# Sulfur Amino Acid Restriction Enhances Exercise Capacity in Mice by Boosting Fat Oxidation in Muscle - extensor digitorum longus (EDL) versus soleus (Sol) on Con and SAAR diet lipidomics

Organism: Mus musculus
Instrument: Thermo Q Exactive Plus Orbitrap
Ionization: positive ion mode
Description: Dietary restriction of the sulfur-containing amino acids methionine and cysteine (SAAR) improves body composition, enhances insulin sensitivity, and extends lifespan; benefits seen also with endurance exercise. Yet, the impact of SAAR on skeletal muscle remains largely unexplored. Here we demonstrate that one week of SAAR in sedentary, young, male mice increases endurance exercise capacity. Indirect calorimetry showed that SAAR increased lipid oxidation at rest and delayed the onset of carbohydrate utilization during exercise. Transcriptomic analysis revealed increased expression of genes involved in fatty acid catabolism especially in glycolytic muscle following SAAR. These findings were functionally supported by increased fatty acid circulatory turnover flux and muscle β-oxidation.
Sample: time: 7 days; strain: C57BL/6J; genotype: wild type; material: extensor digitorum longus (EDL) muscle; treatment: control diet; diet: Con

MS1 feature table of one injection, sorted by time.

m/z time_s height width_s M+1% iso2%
836.597 838 6.1e5 11 - -
693.687 838 4.7e5 17 48 -
383.330 838 2.4e5 8 - -
854.566 840 1.8e6 11 42 -
716.558 840 6.3e5 14 - -
744.553 840 3.9e5 8 - -
807.860 840 2.2e5 15 - -
846.541 840 2.2e5 12 - -
768.552 841 5.7e5 11 43 -
809.317 841 5.6e5 11 48 -
447.346 841 3.9e5 10 15 -
925.701 841 2.4e5 14 62 -
623.503 843 1.2e6 11 59 12
753.588 843 6.9e5 12 38 15
881.638 843 6.1e5 11 57 -
807.843 843 4.8e5 11 61 -
866.638 843 4.0e5 10 65 -
763.841 843 2.9e5 8 54 -
624.479 843 2.0e5 7 - -
882.600 844 1.0e6 10 56 16
512.431 844 6.5e5 10 32 -
718.575 844 6.4e5 14 65 -
694.459 844 6.0e5 10 51 -
677.432 844 5.2e5 10 54 -
397.367 844 4.8e5 10 - -
765.197 844 2.8e5 12 50 -
851.626 844 2.2e5 11 58 -
717.562 844 2.2e5 14 - -
445.367 844 2.1e5 10 - -
425.362 844 2.0e5 11 - -
722.513 845 4.5e5 12 41 -
623.481 845 3.1e5 7 19 -
762.505 845 2.1e5 10 23 -
642.317 847 5.6e5 8 30 -
458.102 847 3.7e5 10 33 -
730.683 847 2.9e5 19 - -
758.714 848 4.1e5 21 58 -
735.208 848 4.0e5 12 40 -
707.606 848 2.2e5 22 67 -
785.287 848 2.2e5 18 50 -
786.745 848 2.1e5 14 - -
864.553 850 8.5e5 10 58 19
746.512 850 3.7e5 11 41 -
851.685 850 2.8e5 11 82 -
870.600 850 2.6e5 10 56 -
482.363 850 2.2e5 11 - -
733.935 851 4.3e5 7 48 -
818.568 851 3.7e5 12 68 -
792.620 851 2.4e5 8 76 -
724.605 852 2.5e5 18 - -
759.672 852 2.5e5 17 - -
795.572 852 2.5e5 11 - -
858.601 854 1.5e6 11 43 -
812.555 854 1.1e6 10 47 -
649.519 854 7.7e5 11 58 13
907.653 854 4.7e5 10 49 26
634.541 854 3.5e5 8 50 -
608.525 854 3.1e5 7 32 -
622.541 854 2.7e5 8 - -
735.198 854 2.6e5 7 - -
437.435 854 2.4e5 15 - -
703.654 854 2.2e5 17 - -
791.251 854 2.2e5 11 - -
674.512 855 5.9e5 12 37 -
631.447 855 5.3e5 8 42 -
863.626 855 2.1e5 11 - -
788.521 856 4.2e5 14 58 -
552.462 856 2.3e5 8 - -
757.623 858 6.0e5 14 37 -
862.534 858 2.2e5 8 60 -
761.254 859 1.0e6 14 45 14
649.487 859 2.0e5 15 - -
760.825 861 2.2e5 14 41 -
733.623 862 1.3e6 12 46 -
759.921 862 1.1e6 12 48 15
744.593 862 9.1e5 14 51 15
761.265 862 9.0e5 11 51 15
771.574 862 8.8e5 11 86 -
795.598 862 2.9e5 11 - -
429.372 863 9.4e5 25 - -
877.701 863 8.0e5 12 48 18
586.438 863 5.2e5 12 34 -
760.912 863 4.8e5 14 32 -
818.637 863 4.7e5 15 57 -
762.250 863 3.2e5 8 - -
833.674 863 2.5e5 12 - -
798.541 865 8.0e5 12 46 8
846.600 865 4.7e5 14 65 -
847.688 865 2.7e5 12 60 -
692.522 866 6.2e5 10 47 -
650.645 866 3.5e5 15 48 -
816.554 868 2.0e6 11 53 -
768.589 868 1.5e6 17 51 10
728.604 868 1.5e6 11 50 -
759.910 868 6.6e5 15 - -
783.636 868 4.1e5 11 41 -
561.560 869 2.8e5 11 53 -
618.546 869 2.6e5 8 - -
733.557 869 2.0e5 12 - -
536.468 870 1.9e6 10 35 8
818.606 870 1.8e6 12 56 16
563.576 870 1.1e6 10 41 -
552.405 870 6.2e5 8 40 -
607.391 870 5.9e5 11 - -
607.509 870 5.2e5 11 61 -
814.572 870 4.4e5 10 36 -
730.539 870 4.0e5 11 47 -
266.284 870 3.0e5 11 - -
828.552 870 2.5e5 15 - -
747.879 870 2.4e5 12 - -
277.180 870 2.3e5 15 - -
732.591 870 2.3e5 10 - -
641.303 872 2.0e6 11 27 -
713.655 872 1.1e6 15 54 -
396.383 872 8.2e5 7 26 -
667.613 872 7.8e5 15 52 -
505.473 872 7.6e5 7 28 -
754.539 872 6.9e5 8 40 -
865.643 872 6.7e5 11 43 -
759.673 872 6.0e5 8 - -
385.273 872 5.3e5 10 20 -
404.316 872 4.9e5 8 24 -
279.159 872 4.9e5 11 - -
821.616 872 4.1e5 8 - -
464.373 872 3.7e5 8 30 -
364.261 872 3.4e5 11 - -
746.571 872 3.3e5 12 65 -
447.347 872 3.3e5 10 - -
749.180 872 3.0e5 12 44 -
776.617 872 3.0e5 7 56 -
444.420 872 2.8e5 8 - -
703.654 872 2.8e5 15 - -
659.600 872 2.7e5 14 - -
552.572 872 2.7e5 8 53 -
482.493 872 2.6e5 12 - -
725.397 872 2.5e5 7 - -
541.423 872 2.5e5 8 - -
664.457 872 2.5e5 11 - -
366.373 872 2.3e5 10 - -
768.754 872 2.3e5 15 47 -
697.365 872 2.2e5 10 - -
663.640 872 2.2e5 10 - -
723.601 873 1.9e6 10 42 11
800.724 873 1.6e6 12 - -
788.723 873 1.4e6 10 60 -
698.264 873 1.2e6 8 32 -
413.266 873 1.2e6 8 26 -
491.457 873 1.0e6 7 32 -
784.729 873 9.5e5 11 - -
772.728 873 9.4e5 10 52 -
758.714 873 9.4e5 11 53 -
866.569 873 8.5e5 12 56 -
463.426 873 8.2e5 7 33 -
802.740 873 7.8e5 10 60 21
707.606 873 7.5e5 12 55 -
490.389 873 7.2e5 10 30 -
746.678 873 6.8e5 11 33 -
759.413 873 5.5e5 8 - -
786.745 873 4.6e5 10 56 -
288.289 873 4.5e5 11 - -
360.323 873 4.5e5 8 - -
613.272 873 4.0e5 10 - -
258.279 873 3.5e5 10 - -
553.390 873 3.4e5 8 - -
425.377 873 3.3e5 12 - -
478.389 873 3.2e5 8 - -
359.204 873 3.2e5 12 - -
743.678 873 3.2e5 11 - -
818.734 873 3.1e5 11 78 -
669.335 873 3.0e5 11 - -
430.376 873 2.9e5 24 - -
705.365 873 2.9e5 6 - -
776.713 873 2.8e5 8 - -
458.363 873 2.7e5 7 - -
580.494 873 2.7e5 8 - -
423.362 873 2.7e5 11 - -
731.685 873 2.7e5 11 - -
251.164 873 2.2e5 18 - -
282.279 873 2.2e5 8 - -
283.263 873 2.1e5 12 - -
780.755 873 2.1e5 8 - -
466.259 873 2.1e5 11 - -
908.719 873 2.1e5 11 55 -
501.430 873 2.1e5 6 - -
537.879 873 2.0e5 10 - -
798.601 874 1.4e6 15 63 12
746.511 874 3.3e5 8 - -
667.662 874 2.9e5 19 - -
265.252 874 2.6e5 12 - -
468.477 874 2.5e5 19 - -
325.310 874 2.0e5 8 - -
804.590 876 1.1e6 17 49 -
804.553 876 7.2e5 11 53 -
451.451 876 5.1e5 17 41 -
740.521 876 2.6e5 14 - -
411.362 876 2.3e5 14 - -
538.519 877 9.0e5 10 41 -
872.557 877 6.5e5 12 48 -
833.823 877 5.1e5 12 - -
520.509 877 4.5e5 10 45 -
